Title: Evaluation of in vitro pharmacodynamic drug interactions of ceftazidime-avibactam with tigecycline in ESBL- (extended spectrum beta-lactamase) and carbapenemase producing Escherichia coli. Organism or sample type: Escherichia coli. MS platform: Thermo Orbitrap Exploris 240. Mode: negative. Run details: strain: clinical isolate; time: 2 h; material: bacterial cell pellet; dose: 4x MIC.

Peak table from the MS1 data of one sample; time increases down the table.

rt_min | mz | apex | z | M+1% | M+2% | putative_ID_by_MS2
0.77 | 279.233 | 1.1e7 | 1 | 22 | - |
0.77 | 539.505 | 5.0e6 | 1 | 37 | - |
0.77 | 291.200 | 4.9e6 | 1 | 24 | - | C15H31O3S-
0.77 | 537.489 | 2.7e6 | 1 | 32 | - |
0.77 | 277.217 | 2.5e6 | - | - | - |
0.78 | 253.218 | 1.7e8 | 1 | 16 | 4 |
0.78 | 165.056 | 1.0e8 | 1 | 9 | - |
0.78 | 241.218 | 4.4e7 | 1 | 14 | - |
0.78 | 511.473 | 4.1e6 | 1 | 38 | - |
0.78 | 630.485 | 3.5e6 | 1 | 50 | - |
0.78 | 169.087 | 2.9e6 | - | - | - |
0.78 | 116.907 | 2.9e6 | - | - | - |
0.78 | 118.904 | 2.6e6 | - | - | - |
0.80 | 227.202 | 6.1e7 | 1 | 15 | 1 |
0.80 | 199.017 | 7.0e6 | 1 | 9 | 40 | C9H8ClO3-
0.82 | 213.186 | 2.0e7 | 1 | 13 | - |
0.82 | 225.186 | 6.0e6 | 1 | 16 | 8 | C14H25O2-
0.82 | 297.244 | 5.7e6 | 1 | 24 | - |
0.82 | 761.534 | 4.0e6 | 1 | 47 | 21 | PG 35:1, C41H79O10P [M-H]-
0.83 | 733.502 | 1.6e7 | 1 | 42 | 11 | PG 33:1, C39H75O10P [M-H]-
0.83 | 773.533 | 1.4e7 | 1 | 52 | 12 | PG 36:2, C42H79O10P [M-H]-
0.83 | 239.129 | 4.1e6 | 1 | 15 | - | C13H19O4-
0.84 | 199.171 | 4.7e7 | 1 | 11 | - |
0.84 | 719.486 | 4.4e7 | 1 | 41 | 9 | PG 32:1, C38H73O10P [M-H]-
0.84 | 747.518 | 3.8e7 | 1 | 46 | 12 | PG 34:1, C40H77O10P [M-H]-
0.84 | 745.502 | 2.0e7 | 1 | 40 | - | PG 34:2, C40H75O10P [M-H]-
0.84 | 693.471 | 8.9e6 | 1 | 40 | 9 |
0.84 | 197.155 | 7.1e6 | 1 | 14 | - |
0.84 | 759.518 | 4.0e6 | 1 | 41 | - | PG 35:2, C41H77O10P [M-H]-
0.84 | 705.471 | 3.4e6 | 1 | 36 | - |
0.85 | 277.181 | 4.2e6 | 1 | 22 | - |
0.85 | 269.212 | 4.0e6 | 1 | 22 | - | C16H29O3-
0.85 | 691.455 | 3.7e6 | 1 | 43 | - | PG 30:1, C36H69O10P [M-H]-
0.85 | 255.197 | 3.1e6 | 1 | 17 | - |
0.86 | 185.155 | 1.2e7 | 1 | 12 | - |
0.86 | 271.228 | 2.5e6 | 1 | 20 | - |
0.87 | 311.187 | 2.9e6 | 1 | 19 | - |
0.88 | 171.139 | 3.4e7 | 1 | 9 | - |
0.88 | 293.176 | 1.9e7 | 1 | 16 | - |
0.88 | 309.171 | 4.6e6 | - | - | - | C17H25O5-
0.89 | 714.508 | 1.5e7 | 1 | 40 | - | PE 34:2, C39H74NO8P [M-H]-
0.89 | 742.539 | 5.0e6 | 1 | 42 | - |
0.89 | 686.476 | 2.7e6 | 1 | 40 | - |
0.89 | 700.492 | 2.6e6 | 1 | 44 | - | PE 33:2, C38H72NO8P [M-H]-
0.90 | 157.124 | 8.4e7 | 1 | 10 | - |
0.90 | 478.294 | 1.1e7 | 1 | 24 | 3 | LPE 18:1, C23H46NO7P [M-H]-
0.90 | 452.279 | 8.8e6 | 1 | 24 | 3 |
0.90 | 450.263 | 8.1e6 | 1 | 23 | - | LPE 16:1, C21H42NO7P [M-H]-
0.90 | 509.289 | 6.8e6 | 1 | 23 | - |
0.90 | 464.279 | 5.5e6 | 1 | 21 | - | LPE 17:1, C22H44NO7P [M-H]-
0.90 | 253.145 | 3.9e6 | 1 | 11 | - |
0.90 | 249.113 | 3.6e6 | 1 | 12 | - | C14H17O4-
0.90 | 143.108 | 3.5e6 | 1 | 5 | - |
0.90 | 481.258 | 3.1e6 | - | - | - | LPG 16:1, C22H43O9P [M-H]-
0.90 | 265.075 | 2.6e6 | 1 | 8 | - |
0.91 | 73.030 | 4.5e6 | - | - | - |
0.92 | 660.461 | 3.8e6 | 1 | 37 | - |
0.93 | 688.492 | 3.7e7 | 1 | 38 | 6 |
0.93 | 702.508 | 1.7e7 | 1 | 43 | - | PE 33:1, C38H74NO8P [M-H]-
0.93 | 662.477 | 8.8e6 | 1 | 37 | 9 | PE 30:0, C35H70NO8P [M-H]-
0.94 | 716.523 | 1.6e7 | - | - | - | PE 34:1, C39H76NO8P [M-H]-
0.94 | 728.523 | 3.9e6 | - | - | - | PE 35:2, C40H76NO8P [M-H]-
0.97 | 717.527 | 7.0e6 | 1 | 22 | - |
0.99 | 73.030 | 4.1e6 | - | - | - |
1.02 | 60.017 | 2.9e6 | - | - | - |
1.11 | 73.030 | 3.4e6 | - | - | - |
1.12 | 253.145 | 2.5e6 | 1 | 14 | - |
1.13 | 60.017 | 3.1e6 | - | - | - |
1.19 | 73.030 | 3.0e6 | - | - | - |
1.24 | 157.124 | 2.2e7 | 1 | 11 | - |
1.26 | 60.017 | 3.0e6 | - | - | - |
1.27 | 106.041 | 1.2e7 | - | - | - | C5H4N3-
1.27 | 61.988 | 6.6e6 | - | - | - |
1.31 | 106.041 | 2.4e7 | - | - | - | C5H4N3-
1.31 | 83.025 | 6.5e6 | - | - | - | C3H3N2O-
1.33 | 325.185 | 6.0e6 | 1 | 21 | 5 | C18H29O3S-
1.33 | 339.200 | 2.9e6 | 1 | 18 | 5 |
1.34 | 61.988 | 8.3e6 | - | - | - |
1.36 | 143.108 | 7.9e6 | 1 | 8 | - |
1.36 | 311.169 | 7.5e6 | 1 | 18 | 2 | C17H27O3S-
1.37 | 61.988 | 8.4e6 | - | - | - |
1.38 | 297.153 | 2.7e6 | 1 | 22 | 6 |
1.44 | 293.176 | 2.4e7 | 1 | 18 | 1 |
1.44 | 65.015 | 8.1e6 | - | - | - |
1.45 | 106.041 | 3.5e7 | 1 | 5 | - | C5H4N3-
1.45 | 83.025 | 7.8e6 | - | - | - | C3H3N2O-
1.45 | 107.036 | 2.9e6 | - | - | - |
1.45 | 129.092 | 2.7e6 | 1 | 15 | - |
1.47 | 106.041 | 1.0e7 | - | - | - | C5H4N3-
1.48 | 61.988 | 8.3e6 | - | - | - |
1.48 | 129.092 | 5.0e6 | 1 | 8 | - |
1.49 | 249.113 | 3.8e6 | 1 | 17 | - | C14H17O4-
1.50 | 65.015 | 1.3e7 | 1 | 3 | - |
1.50 | 83.025 | 9.8e6 | 1 | 3 | - | C3H3N2O-
1.50 | 107.036 | 4.2e6 | - | - | - |
1.50 | 92.026 | 2.5e6 | - | - | - | C4H2N3-
1.51 | 745.502 | 2.1e7 | 1 | 42 | - | PG 34:2, C40H75O10P [M-H]-
1.51 | 773.533 | 1.6e7 | 1 | 48 | 12 | PG 36:2, C42H79O10P [M-H]-
1.51 | 759.518 | 4.4e6 | 1 | 48 | - | PG 35:2, C41H77O10P [M-H]-
1.52 | 747.518 | 5.4e7 | 1 | 41 | 11 | PG 34:1, C40H77O10P [M-H]-
